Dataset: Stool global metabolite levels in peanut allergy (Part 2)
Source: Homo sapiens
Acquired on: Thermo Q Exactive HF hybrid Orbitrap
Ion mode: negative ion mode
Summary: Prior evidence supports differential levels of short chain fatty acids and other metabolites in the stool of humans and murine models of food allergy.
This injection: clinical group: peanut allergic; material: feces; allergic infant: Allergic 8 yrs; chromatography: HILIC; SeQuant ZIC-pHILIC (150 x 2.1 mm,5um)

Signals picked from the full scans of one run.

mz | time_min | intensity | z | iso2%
165.040 | 4.48 | 4.0e4 | - | -
249.050 | 4.50 | 2.2e5 | - | -
416.820 | 4.50 | 1.5e5 | - | -
188.092 | 4.50 | 1.5e5 | - | -
172.097 | 4.50 | 9.4e4 | - | -
214.108 | 4.50 | 7.2e4 | - | -
138.019 | 4.50 | 6.2e4 | - | -
133.032 | 4.50 | 6.0e4 | - | -
265.119 | 4.50 | 5.7e4 | - | -
286.177 | 4.50 | 5.6e4 | - | -
171.029 | 4.50 | 5.3e4 | - | -
196.028 | 4.50 | 5.1e4 | - | -
142.081 | 4.50 | 4.9e4 | - | -
98.024 | 4.50 | 4.7e4 | - | -
145.040 | 4.50 | 4.7e4 | - | -
127.039 | 4.50 | 4.6e4 | - | -
193.115 | 4.50 | 4.6e4 | - | -
260.114 | 4.50 | 4.1e4 | - | -
130.087 | 4.52 | 1.1e5 | - | -
199.080 | 4.52 | 1.0e5 | - | -
227.056 | 4.52 | 9.3e4 | - | -
170.082 | 4.52 | 9.0e4 | - | -
171.102 | 4.52 | 8.2e4 | - | -
208.128 | 4.52 | 8.2e4 | - | -
609.329 | 4.52 | 6.7e4 | - | -
123.901 | 4.52 | 5.9e4 | - | -
325.140 | 4.52 | 5.7e4 | - | -
175.060 | 4.52 | 4.7e4 | - | -
612.348 | 4.52 | 4.1e4 | - | -
199.061 | 4.55 | 8.4e4 | - | -
149.089 | 4.55 | 7.2e4 | - | -
321.665 | 4.55 | 5.3e4 | - | -
159.102 | 4.55 | 4.3e4 | - | -
117.077 | 4.57 | 2.4e5 | - | -
166.054 | 4.57 | 1.9e5 | - | -
515.234 | 4.57 | 7.5e4 | - | -
333.170 | 4.57 | 6.9e4 | - | -
187.097 | 4.57 | 6.3e4 | - | -
185.118 | 4.57 | 5.9e4 | - | -
246.099 | 4.57 | 4.7e4 | - | -
288.087 | 4.57 | 4.3e4 | - | -
315.123 | 4.59 | 1.8e5 | - | -
204.069 | 4.59 | 1.6e5 | - | -
236.092 | 4.59 | 1.3e5 | - | -
269.045 | 4.59 | 1.1e5 | - | -
185.045 | 4.59 | 9.0e4 | - | -
179.071 | 4.59 | 6.9e4 | - | -
217.618 | 4.59 | 6.4e4 | - | -
212.092 | 4.59 | 6.0e4 | - | -
259.155 | 4.59 | 5.8e4 | - | -
437.202 | 4.59 | 5.1e4 | - | -
159.085 | 4.59 | 4.4e4 | - | -
117.032 | 4.61 | 2.5e5 | - | -
116.071 | 4.61 | 8.2e4 | - | -
189.040 | 4.61 | 7.6e4 | - | -
148.994 | 4.61 | 7.4e4 | - | -
303.153 | 4.61 | 6.3e4 | - | -
105.935 | 4.61 | 5.4e4 | - | -
343.198 | 4.61 | 5.1e4 | - | -
197.081 | 4.61 | 4.9e4 | - | -
92.058 | 4.61 | 4.7e4 | - | -
123.901 | 4.63 | 1.5e5 | - | -
436.245 | 4.63 | 5.8e4 | - | -
116.934 | 4.65 | 8.3e4 | - | -
103.065 | 4.65 | 7.3e4 | - | -
111.019 | 4.65 | 5.3e4 | - | -
225.088 | 4.65 | 5.3e4 | - | -
125.898 | 4.65 | 5.3e4 | - | -
125.899 | 4.65 | 4.8e4 | - | -
127.039 | 4.65 | 4.6e4 | - | -
114.935 | 4.67 | 1.9e5 | - | -
241.083 | 4.67 | 1.6e5 | - | -
99.008 | 4.67 | 7.4e4 | - | -
269.093 | 4.67 | 6.9e4 | - | -
189.030 | 4.69 | 2.3e5 | - | -
144.975 | 4.69 | 1.9e5 | - | -
169.770 | 4.69 | 1.4e5 | - | -
106.040 | 4.69 | 1.1e5 | - | -
115.076 | 4.69 | 1.1e5 | - | -
171.102 | 4.69 | 1.1e5 | - | -
171.138 | 4.69 | 6.8e4 | - | -
187.097 | 4.69 | 5.3e4 | - | -
287.077 | 4.69 | 4.2e4 | - | -
176.035 | 4.72 | 1.3e5 | - | -
127.076 | 4.72 | 7.0e4 | - | -
210.040 | 4.72 | 5.6e4 | - | -
126.038 | 4.72 | 5.5e4 | - | -
171.066 | 4.72 | 4.7e4 | - | -
145.040 | 4.72 | 4.3e4 | - | -
166.081 | 4.74 | 1.2e5 | - | -
123.901 | 4.74 | 1.0e5 | - | -
209.093 | 4.74 | 5.5e4 | - | -
139.038 | 4.74 | 4.5e4 | - | -
417.321 | 4.74 | 4.3e4 | - | -
117.031 | 4.77 | 2.6e5 | - | -
121.075 | 4.79 | 8.4e4 | - | -
130.086 | 4.79 | 6.8e4 | - | -
119.059 | 4.79 | 5.3e4 | - | -
257.476 | 4.79 | 4.4e4 | - | -
170.082 | 4.81 | 7.5e4 | - | -
231.087 | 4.83 | 5.4e4 | - | -
386.718 | 4.83 | 4.8e4 | - | -
183.065 | 4.83 | 4.7e4 | - | -
102.063 | 4.85 | 2.2e5 | - | -
234.629 | 4.85 | 6.3e4 | - | -
116.071 | 4.85 | 5.6e4 | - | -
113.023 | 4.85 | 5.0e4 | - | -
148.081 | 4.85 | 4.1e4 | - | -
149.081 | 4.87 | 1.7e5 | - | -
269.066 | 4.87 | 1.4e5 | 1 | -
115.075 | 4.87 | 1.3e5 | - | -
131.034 | 4.87 | 9.8e4 | - | -
450.250 | 4.87 | 7.9e4 | - | -
125.024 | 4.87 | 6.8e4 | - | -
126.032 | 4.87 | 5.7e4 | - | -
241.072 | 4.87 | 5.7e4 | - | -
168.029 | 4.87 | 5.5e4 | - | -
172.061 | 4.87 | 4.9e4 | - | -
298.129 | 4.87 | 4.7e4 | - | -
267.098 | 4.87 | 4.5e4 | - | -
217.107 | 4.89 | 2.2e5 | 1 | -
121.029 | 4.89 | 1.5e5 | - | -
188.092 | 4.89 | 1.3e5 | - | -
126.016 | 4.89 | 1.1e5 | - | -
512.180 | 4.89 | 9.7e4 | - | -
279.135 | 4.89 | 7.0e4 | - | -
185.045 | 4.89 | 6.7e4 | - | -
215.976 | 4.89 | 6.6e4 | - | -
141.055 | 4.89 | 5.7e4 | - | -
201.010 | 4.89 | 5.2e4 | - | -
251.056 | 4.89 | 4.7e4 | - | -
163.104 | 4.89 | 4.1e4 | - | -
92.021 | 4.89 | 4.1e4 | - | -
144.066 | 4.91 | 2.6e5 | - | -
201.076 | 4.91 | 2.0e5 | - | -
243.123 | 4.91 | 9.0e4 | - | -
159.029 | 4.91 | 6.0e4 | - | -
176.038 | 4.91 | 5.6e4 | - | -
168.066 | 4.91 | 4.8e4 | - | -
143.034 | 4.91 | 4.8e4 | - | -
152.034 | 4.91 | 4.2e4 | - | -
114.569 | 4.93 | 1.8e5 | - | -
129.055 | 4.93 | 1.1e5 | - | -
230.139 | 4.93 | 8.8e4 | - | -
183.102 | 4.93 | 7.5e4 | - | -
181.061 | 4.93 | 5.7e4 | - | -
196.110 | 4.93 | 4.4e4 | - | -
162.097 | 4.93 | 4.3e4 | - | -
259.155 | 4.93 | 4.0e4 | - | -
223.108 | 4.95 | 2.2e5 | - | -
149.081 | 4.95 | 1.6e5 | - | -
135.044 | 4.95 | 1.0e5 | - | -
203.128 | 4.95 | 8.8e4 | - | -
161.045 | 4.95 | 8.2e4 | - | -
259.118 | 4.95 | 7.3e4 | - | -
116.071 | 4.95 | 6.3e4 | - | -
198.040 | 4.95 | 6.0e4 | - | -
243.115 | 4.95 | 5.3e4 | - | -
215.038 | 4.95 | 4.6e4 | - | -
168.426 | 4.95 | 4.5e4 | - | -
261.088 | 4.95 | 4.1e4 | - | -
386.719 | 4.95 | 4.1e4 | - | -
271.082 | 4.98 | 1.4e5 | - | -
101.023 | 4.98 | 9.1e4 | - | -
89.049 | 4.98 | 7.4e4 | - | -
214.071 | 4.98 | 7.1e4 | - | -
197.117 | 4.98 | 6.0e4 | - | -
170.094 | 4.98 | 5.8e4 | - | -
302.172 | 4.98 | 5.7e4 | - | -
174.022 | 4.98 | 4.8e4 | - | -
155.034 | 4.98 | 4.7e4 | - | -
283.082 | 4.98 | 4.6e4 | - | -
174.985 | 4.98 | 4.4e4 | - | -
514.196 | 4.98 | 4.1e4 | - | -
211.072 | 5.00 | 7.3e4 | - | -
126.032 | 5.00 | 7.2e4 | - | -
170.081 | 5.00 | 7.2e4 | - | -
90.970 | 5.00 | 6.6e4 | - | -
189.076 | 5.00 | 6.2e4 | - | -
217.050 | 5.00 | 6.0e4 | - | -
165.028 | 5.00 | 5.6e4 | - | -
126.055 | 5.00 | 5.0e4 | - | -
192.107 | 5.00 | 5.0e4 | - | -
159.754 | 5.00 | 4.9e4 | - | -
299.830 | 5.00 | 4.8e4 | - | -
155.070 | 5.00 | 4.1e4 | - | -
191.099 | 5.00 | 4.1e4 | - | -
71.013 | 5.02 | 2.5e5 | - | -
157.123 | 5.02 | 1.4e5 | - | -
358.135 | 5.02 | 1.3e5 | - | -
213.076 | 5.02 | 1.2e5 | - | -
96.969 | 5.02 | 7.4e4 | - | -
120.068 | 5.02 | 6.4e4 | - | -
121.012 | 5.02 | 6.3e4 | - | -
227.103 | 5.02 | 6.3e4 | - | -
120.019 | 5.02 | 6.1e4 | - | -
150.096 | 5.05 | 2.2e5 | 2 | -
199.060 | 5.05 | 1.2e5 | - | -
215.092 | 5.05 | 9.4e4 | - | -
148.068 | 5.05 | 9.3e4 | - | -
